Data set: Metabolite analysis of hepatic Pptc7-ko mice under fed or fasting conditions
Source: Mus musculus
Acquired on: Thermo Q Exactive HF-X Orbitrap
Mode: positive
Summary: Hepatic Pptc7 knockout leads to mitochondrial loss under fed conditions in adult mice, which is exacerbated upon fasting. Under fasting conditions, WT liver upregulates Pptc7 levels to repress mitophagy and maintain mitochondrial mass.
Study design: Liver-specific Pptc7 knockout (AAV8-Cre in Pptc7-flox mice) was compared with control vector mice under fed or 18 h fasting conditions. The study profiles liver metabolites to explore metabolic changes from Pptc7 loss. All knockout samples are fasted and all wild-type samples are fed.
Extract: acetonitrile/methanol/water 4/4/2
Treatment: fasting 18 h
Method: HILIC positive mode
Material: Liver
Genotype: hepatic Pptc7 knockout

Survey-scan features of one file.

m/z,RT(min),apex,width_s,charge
825.5686,2.85,2.4e5,27,-
515.2866,2.86,6.0e5,32,-
695.4991,2.86,3.2e5,26,-
148.9821,2.87,4.3e5,25,-
113.0712,2.87,4.0e5,50,-
537.2686,2.90,5.8e5,32,-
104.9927,2.91,2.7e6,8,-
79.9903,2.91,1.0e6,4,-
86.0970,2.92,9.1e5,11,-
558.2469,2.92,7.8e5,34,1
536.2651,2.94,1.8e6,34,-
496.2725,2.94,1.1e6,34,-
892.6938,2.95,2.5e5,19,1
163.1229,2.97,2.7e6,39,-
514.2832,2.97,2.1e6,34,-
531.3097,2.97,1.1e6,34,1
272.2946,2.97,3.5e5,125,-
672.3034,2.97,2.4e5,20,-
406.2023,2.98,7.9e5,13,1
485.5038,2.98,3.0e5,10,-
497.2759,2.99,3.3e5,31,-
136.6537,2.99,2.4e5,8,-
326.3777,3.00,3.2e5,7,-
127.0728,3.00,3.1e5,19,-
138.1276,3.01,1.3e6,31,-
650.3215,3.01,7.8e5,21,1
268.2633,3.01,2.3e5,18,-
326.3050,3.02,2.4e5,16,-
104.9926,3.05,2.6e6,8,-
214.2528,3.06,2.9e5,30,-
139.9145,3.07,1.4e6,6,-
316.1810,3.10,5.7e5,8,-
112.0508,3.12,7.3e5,24,-
213.1154,3.12,2.7e5,13,-
242.2842,3.14,3.3e5,11,-
136.9405,3.15,1.1e6,14,-
137.1495,3.15,8.3e5,9,-
874.5639,3.15,7.6e5,12,1
274.5674,3.15,4.2e5,12,-
176.0049,3.15,2.9e5,23,-
